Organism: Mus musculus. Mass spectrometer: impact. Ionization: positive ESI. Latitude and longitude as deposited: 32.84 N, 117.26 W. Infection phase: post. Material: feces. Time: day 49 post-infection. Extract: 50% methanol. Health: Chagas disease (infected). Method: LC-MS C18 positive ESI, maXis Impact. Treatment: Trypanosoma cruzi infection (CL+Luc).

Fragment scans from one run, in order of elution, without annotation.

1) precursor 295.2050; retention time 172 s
107.0540:86
149.0647:13
161.1121:12
162.0598:20
206.1212:100
207.1251:11
226.0496:10
252.0474:16
278.1790:67
279.1835:10

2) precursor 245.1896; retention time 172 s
84.0865:13
86.1021:28
144.0491:16
162.0594:100
192.0378:22
202.0221:18
210.0493:25
220.0290:22
236.0231:13
238.0414:30

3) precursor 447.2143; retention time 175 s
110.0775:3
117.0378:5
130.0914:3
145.0330:29
149.0634:7
162.0607:5
175.0429:14
177.0586:100
178.0609:12
311.0922:10

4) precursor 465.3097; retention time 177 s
100.0806:51
130.0907:37
131.0946:10
162.0593:10
171.1527:45
201.1640:19
209.1049:9
237.1039:13
349.2180:16
465.3088:100

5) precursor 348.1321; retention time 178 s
105.0630:8
129.1075:13
132.0492:60
136.0794:8
216.1157:8
244.1111:44
248.1413:13
330.1216:100
331.1250:14
348.1330:76

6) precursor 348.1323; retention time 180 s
105.0627:11
129.1060:8
132.0488:64
133.0553:6
176.0741:7
244.1107:43
248.1426:14
330.1212:100
331.1263:16
348.1322:96

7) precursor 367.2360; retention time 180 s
84.0866:15
179.1219:100
244.1103:13
262.1941:27
304.2040:17
330.1217:37
348.1327:34
350.2104:92
351.2138:13
367.2365:46

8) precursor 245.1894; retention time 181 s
69.0761:10
84.0856:22
86.1022:100
102.0944:6
155.1232:9
194.0768:8
209.0984:9
225.0783:8
241.1557:5
243.0929:9

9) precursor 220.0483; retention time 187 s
107.0536:14
128.0544:35
130.0693:11
146.0644:100
147.0679:9
156.0598:11
184.0109:11
186.0256:10
202.0209:33
204.0370:9

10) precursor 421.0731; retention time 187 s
146.0637:12
222.0478:13
230.0167:26
240.0570:16
248.0269:47
266.0368:100
267.0406:15
276.1989:14
284.0467:14
339.2298:18

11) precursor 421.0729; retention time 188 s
146.0643:23
230.0157:21
240.0591:15
248.0262:47
266.0367:100
276.2009:28
284.0449:11
321.2206:15
339.2305:23
418.1344:14

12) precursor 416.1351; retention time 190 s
110.0751:6
137.0642:7
149.0640:56
150.0663:6
163.0433:100
164.0480:9
167.0737:7
368.2190:7
414.2289:10
416.1343:81

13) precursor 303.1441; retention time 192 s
132.0854:35
159.0957:96
160.0988:16
170.0643:17
186.1083:24
214.0996:20
231.1241:100
238.0433:13
266.0356:14
303.1427:74

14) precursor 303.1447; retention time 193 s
114.0601:11
130.0705:20
132.0856:36
159.0962:97
160.0959:13
170.0632:11
186.1070:13
231.1239:100
266.0368:14
303.1444:71

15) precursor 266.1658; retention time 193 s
72.0870:14
120.0855:14
137.0635:100
138.0677:9
152.0219:14
177.0585:19
178.0345:8
180.0164:14
191.0760:14
219.0688:12

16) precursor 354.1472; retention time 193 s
130.0693:71
136.0811:36
150.0595:100
152.0747:90
163.0900:59
207.0802:34
249.1058:35
275.1199:39
279.1128:37
281.1312:39

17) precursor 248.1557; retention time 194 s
84.0866:19
91.0607:16
107.0545:21
112.1174:35
113.0755:17
120.0613:15
131.0541:16
155.1217:72
210.0715:16
225.0944:100

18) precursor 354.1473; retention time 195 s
130.0709:57
150.0593:82
152.0748:100
159.0974:21
163.0907:34
225.0911:37
249.1054:30
267.1161:19
275.1209:20
281.1310:30

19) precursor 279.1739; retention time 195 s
84.0854:8
86.1018:47
103.0591:14
107.0552:7
110.0759:13
120.0858:100
130.0695:9
167.1093:13
238.0429:10
262.1468:11

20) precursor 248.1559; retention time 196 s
84.0868:23
91.0598:11
107.0537:16
112.1175:38
113.0764:13
120.0615:15
155.1221:56
210.0696:16
225.0949:100
226.0977:16

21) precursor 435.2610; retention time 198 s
86.1027:100
177.0581:64
178.0602:45
185.1678:70
199.1106:57
204.1390:70
227.1075:63
285.1041:42
303.1159:77
318.1806:36

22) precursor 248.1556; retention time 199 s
84.0859:17
107.0536:14
112.1170:28
131.0540:12
155.1220:52
210.0712:17
223.0305:15
225.0941:100
226.0981:14
241.0419:14

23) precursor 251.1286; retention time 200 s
107.0539:21
155.1237:16
187.0121:42
205.0207:48
209.0450:38
223.0310:100
224.0330:14
225.0944:35
226.0971:38
241.0408:79

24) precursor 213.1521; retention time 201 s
79.0600:15
83.0545:6
91.0603:12
93.0749:24
97.0703:8
105.0499:5
107.0902:16
133.1062:9
135.1216:100
136.1255:9

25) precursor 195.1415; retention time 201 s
79.0604:17
91.0585:20
93.0750:28
105.0496:10
107.0532:10
107.0894:14
133.1053:19
135.0470:16
135.1216:100
136.1226:10

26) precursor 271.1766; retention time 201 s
84.0868:21
107.0542:100
112.1163:33
113.0770:14
135.0484:12
150.0721:47
155.1226:53
163.0783:14
165.0950:27
191.0751:34

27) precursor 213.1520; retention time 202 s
79.0604:23
83.0533:7
91.0592:10
93.0752:39
95.0553:5
105.0490:8
107.0905:15
133.1053:10
135.1213:100
136.1254:7

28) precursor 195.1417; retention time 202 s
79.0601:15
91.0596:18
93.0755:29
105.0757:17
107.0530:10
107.0904:17
133.1045:15
135.0509:18
135.1211:100
147.0663:11

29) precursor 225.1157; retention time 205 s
91.0594:22
119.0904:52
133.1054:25
134.0648:15
135.0684:14
137.1003:19
145.0517:22
162.0594:41
163.0622:100
176.9848:14

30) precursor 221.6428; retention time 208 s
107.0546:48
116.0545:10
124.0790:15
134.0655:12
144.0499:15
148.0423:11
162.0588:100
165.0299:15
206.1231:15
210.0502:12

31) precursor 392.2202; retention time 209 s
86.1020:26
88.0816:12
98.1019:81
120.0856:15
155.1226:20
166.0904:13
171.1538:33
181.1384:12
199.1478:100
319.1753:78

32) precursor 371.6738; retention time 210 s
70.0721:23
84.0501:15
110.0760:100
120.0858:29
121.0482:17
153.0703:52
170.0971:14
181.0643:14
217.1375:87
245.1316:44

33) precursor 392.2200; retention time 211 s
86.1019:7
98.1025:26
109.1061:6
120.0846:14
171.1524:14
199.1473:40
228.0531:10
235.1217:6
319.1764:100
320.1793:17

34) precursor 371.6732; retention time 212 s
70.0715:21
86.1019:13
110.0764:100
111.0600:16
120.0854:34
153.0703:49
170.0966:14
181.0654:14
217.1368:85
245.1315:28

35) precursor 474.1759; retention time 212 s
137.0644:3
206.1205:13
235.1468:3
236.1315:12
277.1958:3
306.2209:3
455.2567:4
472.1560:3
472.2834:10
474.1757:100

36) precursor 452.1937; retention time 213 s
157.9933:15
180.1060:13
188.0391:11
215.1287:15
239.1787:30
260.0590:13
273.1714:19
299.1854:61
300.1892:10
452.1932:100

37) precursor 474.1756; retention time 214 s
137.0633:7
206.1210:38
207.1238:5
236.1318:19
250.1480:7
277.1944:5
455.2567:16
456.2572:4
472.2820:24
474.1754:100

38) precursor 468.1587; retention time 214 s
137.0640:4
173.0961:2
177.0583:2
206.1219:19
236.1315:8
250.1457:4
307.2061:2
352.0782:2
455.2565:6
468.1588:100

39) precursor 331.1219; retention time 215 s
119.0889:11
121.0702:10
123.0487:39
145.1060:11
149.0643:100
152.0731:64
161.0645:28
170.0846:29
259.1175:51
295.0957:9

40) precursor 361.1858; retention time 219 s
120.0863:2
147.1218:2
231.1246:3
289.1654:100
290.1678:12
361.1859:73

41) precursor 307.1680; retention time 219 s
124.0800:12
136.0803:74
137.0831:6
138.0964:58
139.0979:5
152.0743:17
159.1212:6
164.0748:100
165.0773:6
180.1061:11

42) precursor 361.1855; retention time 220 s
120.0843:3
149.1000:3
157.1101:2
289.1645:100
290.1666:13
361.1864:68

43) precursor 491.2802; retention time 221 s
98.1019:8
116.0751:12
120.0857:17
145.0653:100
146.0674:8
171.1543:6
199.1480:48
227.1438:16
263.1431:16
491.2794:7

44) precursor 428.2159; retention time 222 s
70.0711:18
86.1020:43
101.0758:17
110.0765:100
120.0858:27
216.1263:24
217.1372:88
232.0786:34
245.1321:49
273.1268:21

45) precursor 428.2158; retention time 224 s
86.1022:53
110.0760:96
120.0854:28
159.0705:22
216.1265:79
217.1361:100
232.0797:31
245.1322:69
273.1270:77
425.2158:21

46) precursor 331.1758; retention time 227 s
149.0658:2
201.1144:2
259.0974:2
259.1550:100
260.1588:9
331.1753:94

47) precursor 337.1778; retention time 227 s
124.0808:14
136.0798:30
137.0852:2
148.0802:3
164.0747:100
165.0785:8
166.0889:2
182.0845:21

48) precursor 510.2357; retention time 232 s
188.0400:11
215.1293:15
260.0605:21
273.1706:22
331.2100:17
357.2270:41
358.2275:9
376.1412:10
434.1848:14
510.2356:100

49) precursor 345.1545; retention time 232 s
81.0755:3
119.0915:5
166.0898:4
171.1214:4
215.1268:4
273.1331:100
274.1386:12
287.1486:13
327.0884:4
345.1546:88

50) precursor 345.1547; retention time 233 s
131.0875:4
133.1046:4
145.1054:4
147.1233:4
215.1304:4
263.0884:4
273.1335:100
274.1364:14
287.1461:11
345.1547:86

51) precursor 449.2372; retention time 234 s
120.0856:6
124.0820:7
180.1058:18
262.1096:7
308.1147:16
377.2173:90
378.2206:19
427.2025:7
447.2160:6
449.2383:100

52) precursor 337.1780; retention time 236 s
122.0643:3
124.0800:13
136.0803:36
137.0836:4
138.0961:3
164.0751:100
165.0775:7
181.1014:6
182.0847:18
323.1629:3

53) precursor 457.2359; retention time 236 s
107.0548:22
126.0951:29
143.1217:15
144.1063:29
206.1212:100
207.1240:16
229.1580:15
292.1582:23
309.1845:58
310.1851:12

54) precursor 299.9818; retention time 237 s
177.0161:46
189.9676:28
193.9759:35
207.9777:45
225.9879:65
235.0027:100
236.0072:15
237.0006:7
243.9985:78
281.0074:26

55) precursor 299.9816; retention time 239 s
177.0156:47
189.9679:20
193.9762:32
207.9780:50
225.9877:78
235.0023:100
236.0058:16
236.9999:9
243.9980:79
281.0072:27

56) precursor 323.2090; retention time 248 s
59.0564:13
81.0753:10
85.0701:14
103.0803:44
109.0707:9
119.0892:11
131.0750:100
133.1077:13
136.0797:8
166.0888:11

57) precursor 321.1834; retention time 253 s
108.0856:84
126.0957:36
136.0802:88
148.0800:64
150.0959:100
166.0907:39
168.1059:73
178.0907:37
194.0855:39
196.1008:24

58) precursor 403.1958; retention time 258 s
273.1375:2
273.1713:10
331.1756:100
332.1790:15
333.1801:3
345.1918:11
403.1957:92

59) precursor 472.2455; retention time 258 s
156.0821:8
168.0695:8
180.1060:100
181.1094:11
247.0881:10
303.1742:20
347.1614:21
351.1862:10
369.1963:9
451.1682:9

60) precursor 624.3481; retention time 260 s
343.1676:11
373.1777:20
464.2200:10
465.2268:12
466.2355:100
467.2417:62
468.2484:32
591.3185:34
592.3216:12
622.0299:11
